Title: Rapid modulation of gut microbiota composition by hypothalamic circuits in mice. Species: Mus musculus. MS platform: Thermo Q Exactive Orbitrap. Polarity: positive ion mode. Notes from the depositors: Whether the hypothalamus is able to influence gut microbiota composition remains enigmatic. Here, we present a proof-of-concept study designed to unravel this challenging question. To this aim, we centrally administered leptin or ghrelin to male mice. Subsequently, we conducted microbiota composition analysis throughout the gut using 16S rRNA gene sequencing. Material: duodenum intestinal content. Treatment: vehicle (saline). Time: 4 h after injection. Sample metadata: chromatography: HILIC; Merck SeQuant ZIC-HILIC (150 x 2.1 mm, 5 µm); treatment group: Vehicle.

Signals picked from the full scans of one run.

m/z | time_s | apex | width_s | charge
541.2979 | 956 | 2.9e5 | 16 | -
165.0510 | 956 | 2.2e5 | 58 | -
124.0869 | 956 | 2.0e5 | 19 | -
114.0996 | 956 | 1.7e5 | 35 | -
121.0837 | 956 | 6.0e4 | 13 | -
80.9480 | 956 | 5.3e4 | 48 | -
93.0651 | 956 | 5.0e4 | 71 | -
90.0885 | 956 | 4.3e4 | 90 | -
213.9828 | 956 | 4.2e4 | 42 | -
167.0485 | 956 | 3.3e4 | 19 | -
73.0842 | 956 | 2.8e4 | 26 | -
260.1966 | 959 | 1.3e6 | 16 | -
271.1524 | 959 | 5.7e5 | 16 | 2
107.9669 | 959 | 2.8e5 | 48 | -
418.2656 | 959 | 1.7e5 | 16 | -
199.9752 | 959 | 6.9e4 | 42 | -
154.9901 | 959 | 4.4e4 | 64 | -
95.0240 | 959 | 3.8e4 | 642 | -
409.3136 | 959 | 3.7e4 | 135 | -
198.1236 | 959 | 2.8e4 | 35 | -
259.0857 | 962 | 1.6e6 | 13 | -
66.0340 | 962 | 2.4e5 | 267 | -
202.1549 | 962 | 5.6e4 | 302 | -
114.0627 | 965 | 5.1e5 | 32 | -
375.2347 | 965 | 1.5e5 | 16 | -
331.2086 | 965 | 9.4e4 | 13 | -
117.1023 | 965 | 7.7e4 | 122 | -
492.2419 | 965 | 7.3e4 | 45 | 2
143.1179 | 965 | 6.8e4 | 190 | -
186.0874 | 965 | 5.1e4 | 55 | -
90.0943 | 965 | 5.0e4 | 68 | -
118.0906 | 965 | 4.9e4 | 39 | -
158.1541 | 965 | 3.5e4 | 26 | -
120.0905 | 965 | 3.3e4 | 106 | -
217.1046 | 965 | 3.2e4 | 39 | -
189.1022 | 965 | 2.9e4 | 45 | -
164.0846 | 968 | 9.6e5 | 13 | -
79.9898 | 968 | 8.9e5 | 51 | -
157.0738 | 968 | 8.7e5 | 13 | -
83.0578 | 968 | 5.1e5 | 45 | -
311.1459 | 968 | 5.0e5 | 10 | -
84.0574 | 968 | 4.7e5 | 479 | -
67.0418 | 968 | 3.9e5 | 16 | -
164.0909 | 968 | 3.1e5 | 13 | -
333.1276 | 968 | 2.6e5 | 10 | -
294.2173 | 968 | 2.2e5 | 13 | -
269.1354 | 968 | 2.1e5 | 16 | -
93.0448 | 968 | 2.0e5 | 13 | -
83.0807 | 968 | 1.9e5 | 39 | -
83.0397 | 968 | 1.8e5 | 39 | -
205.1188 | 968 | 1.5e5 | 22 | -
324.1661 | 968 | 1.5e5 | 16 | -
82.0523 | 968 | 1.4e5 | 19 | -
194.0326 | 968 | 1.4e5 | 16 | -
339.1425 | 968 | 1.4e5 | 13 | -
352.2959 | 968 | 1.4e5 | 106 | -
312.1775 | 968 | 1.4e5 | 29 | -
256.0013 | 968 | 1.3e5 | 19 | -
365.0651 | 968 | 1.2e5 | 13 | -
117.0657 | 968 | 8.3e4 | 19 | -
125.1074 | 968 | 8.3e4 | 110 | -
224.0515 | 968 | 7.8e4 | 16 | -
361.1243 | 968 | 6.7e4 | 16 | -
141.0481 | 968 | 6.4e4 | 42 | -
77.0913 | 968 | 6.3e4 | 116 | -
138.0662 | 968 | 6.1e4 | 77 | -
123.0994 | 968 | 5.3e4 | 52 | -
172.1331 | 968 | 5.2e4 | 154 | -
388.3052 | 968 | 5.1e4 | 399 | -
134.0712 | 968 | 4.8e4 | 122 | -
228.1341 | 968 | 4.6e4 | 122 | -
150.0914 | 968 | 4.4e4 | 58 | -
389.1036 | 968 | 3.7e4 | 16 | -
396.3105 | 968 | 3.7e4 | 68 | -
156.5925 | 968 | 3.5e4 | 39 | -
209.1385 | 968 | 2.9e4 | 26 | -
141.1135 | 972 | 7.8e5 | 48 | -
187.0698 | 972 | 5.6e5 | 16 | -
306.1592 | 972 | 3.7e5 | 13 | -
200.0406 | 972 | 3.0e5 | 22 | -
409.2441 | 972 | 2.3e5 | 16 | -
114.0332 | 972 | 1.7e5 | 52 | -
317.2182 | 972 | 1.6e5 | 13 | -
209.0518 | 972 | 8.9e4 | 29 | -
156.0659 | 972 | 8.8e4 | 13 | -
380.3266 | 972 | 7.5e4 | 68 | -
185.0921 | 972 | 5.0e4 | 97 | -
230.1861 | 972 | 5.0e4 | 190 | -
150.1278 | 972 | 5.0e4 | 116 | -
277.9831 | 972 | 4.7e4 | 19 | -
170.0811 | 972 | 4.4e4 | 87 | -
173.1285 | 972 | 4.3e4 | 26 | -
149.0711 | 972 | 4.2e4 | 68 | -
216.0144 | 975 | 4.3e4 | 19 | -
222.1344 | 975 | 3.1e4 | 39 | -
274.2123 | 978 | 2.1e5 | 16 | -
132.0966 | 978 | 7.1e4 | 90 | -
471.2926 | 978 | 4.1e4 | 16 | -
343.2336 | 978 | 3.7e4 | 13 | -
373.3139 | 978 | 2.9e4 | 23 | -
107.9669 | 981 | 3.2e5 | 16 | -
161.1284 | 981 | 3.1e5 | 19 | -
253.1293 | 981 | 1.6e5 | 26 | -
330.2787 | 981 | 3.7e4 | 81 | -
146.0600 | 981 | 3.5e4 | 64 | -
175.1439 | 988 | 1.6e6 | 16 | 1
347.2285 | 988 | 2.8e5 | 19 | -
278.1530 | 988 | 1.4e5 | 19 | -
511.0967 | 988 | 9.4e4 | 19 | -
186.0762 | 988 | 3.3e4 | 48 | -
118.0661 | 991 | 1.4e6 | 13 | -
74.0601 | 991 | 1.2e6 | 48 | -
197.1008 | 991 | 9.1e5 | 16 | -
489.1144 | 991 | 8.0e5 | 16 | 1
349.2302 | 991 | 4.8e5 | 13 | -
156.0721 | 991 | 4.7e5 | 13 | -
114.0622 | 991 | 4.2e5 | 87 | -
121.0648 | 991 | 3.9e5 | 109 | -
189.1233 | 991 | 2.6e5 | 13 | -
130.0974 | 991 | 2.5e5 | 13 | -
150.0767 | 991 | 1.7e5 | 13 | -
158.0924 | 991 | 1.3e5 | 16 | -
303.2022 | 991 | 1.2e5 | 16 | -
161.1072 | 991 | 1.2e5 | 13 | -
358.1845 | 991 | 1.2e5 | 13 | -
120.0947 | 991 | 1.1e5 | 68 | -
121.0841 | 991 | 9.9e4 | 16 | -
275.0434 | 991 | 6.8e4 | 13 | -
213.0747 | 991 | 6.8e4 | 13 | -
213.1232 | 991 | 6.7e4 | 71 | -
75.0571 | 991 | 5.7e4 | 68 | -
217.1546 | 991 | 5.6e4 | 68 | -
292.2267 | 991 | 4.5e4 | 23 | -
180.0874 | 991 | 4.1e4 | 61 | -
146.0965 | 991 | 4.0e4 | 39 | -
184.1444 | 991 | 3.7e4 | 13 | -
174.1124 | 991 | 3.7e4 | 19 | -
170.1174 | 991 | 3.6e4 | 74 | -
73.0842 | 991 | 3.4e4 | 151 | -
294.2270 | 991 | 3.3e4 | 39 | -
85.0761 | 991 | 2.8e4 | 26 | -
274.1870 | 994 | 8.6e5 | 23 | 1
375.2347 | 994 | 2.4e5 | 13 | -
381.2242 | 994 | 9.5e4 | 13 | -
260.0963 | 994 | 9.5e4 | 16 | -
219.0827 | 994 | 9.4e4 | 16 | -
282.0781 | 994 | 8.3e4 | 16 | -
110.0600 | 994 | 8.0e4 | 71 | -
611.5428 | 994 | 5.0e4 | 138 | -
159.1240 | 994 | 3.2e4 | 116 | -
170.0924 | 997 | 1.4e6 | 16 | 1
241.1294 | 997 | 8.7e4 | 13 | -
191.1389 | 997 | 5.9e4 | 16 | -
406.2947 | 997 | 4.8e4 | 71 | -
214.1185 | 997 | 3.4e4 | 29 | -
257.1242 | 1001 | 1.1e6 | 16 | -
246.1811 | 1001 | 3.2e5 | 16 | -
338.1819 | 1001 | 1.7e5 | 16 | -
114.0344 | 1001 | 1.3e5 | 45 | -
122.0844 | 1004 | 1.5e6 | 23 | -
94.0621 | 1004 | 3.3e5 | 13 | -
70.0653 | 1004 | 1.9e5 | 189 | -
117.0657 | 1004 | 6.8e4 | 55 | -
291.0325 | 1004 | 3.8e4 | 23 | -
114.0630 | 1007 | 4.8e5 | 61 | -
317.2181 | 1007 | 2.2e5 | 16 | -
249.0956 | 1007 | 1.0e5 | 13 | -
290.1819 | 1007 | 6.7e4 | 32 | -
159.1128 | 1007 | 4.8e4 | 77 | -
171.1128 | 1007 | 4.7e4 | 405 | -
135.0028 | 1007 | 3.9e4 | 26 | -
213.9829 | 1007 | 3.3e4 | 29 | -
95.0564 | 1007 | 3.1e4 | 109 | -
172.9563 | 1007 | 3.1e4 | 16 | -
176.1030 | 1007 | 2.9e4 | 84 | -
570.3246 | 1010 | 5.6e5 | 19 | 1
347.2285 | 1010 | 1.8e5 | 19 | -
186.1237 | 1010 | 7.3e4 | 26 | -
107.0604 | 1010 | 3.6e4 | 161 | -
172.1525 | 1010 | 3.3e4 | 39 | -
214.6469 | 1014 | 9.9e5 | 13 | 2
79.9898 | 1014 | 8.3e5 | 36 | -
242.6418 | 1014 | 2.5e5 | 16 | 2
343.2084 | 1014 | 1.9e5 | 16 | -
414.2455 | 1014 | 1.6e5 | 13 | -
373.2191 | 1014 | 1.0e5 | 16 | -
172.1205 | 1014 | 6.0e4 | 13 | -
228.1705 | 1014 | 6.0e4 | 23 | -
343.2336 | 1014 | 4.6e4 | 13 | -
97.0635 | 1014 | 4.0e4 | 260 | -
127.0615 | 1014 | 3.4e4 | 39 | -
155.1270 | 1017 | 1.7e6 | 13 | -
357.2492 | 1017 | 1.5e6 | 16 | 1
136.0482 | 1017 | 9.3e5 | 58 | 1
187.1805 | 1017 | 5.1e5 | 16 | -
272.1715 | 1017 | 4.1e5 | 13 | -
169.0945 | 1017 | 2.9e5 | 13 | -
191.0767 | 1017 | 2.9e5 | 13 | -
137.1035 | 1017 | 2.0e5 | 13 | -
146.1652 | 1017 | 1.9e5 | 19 | -
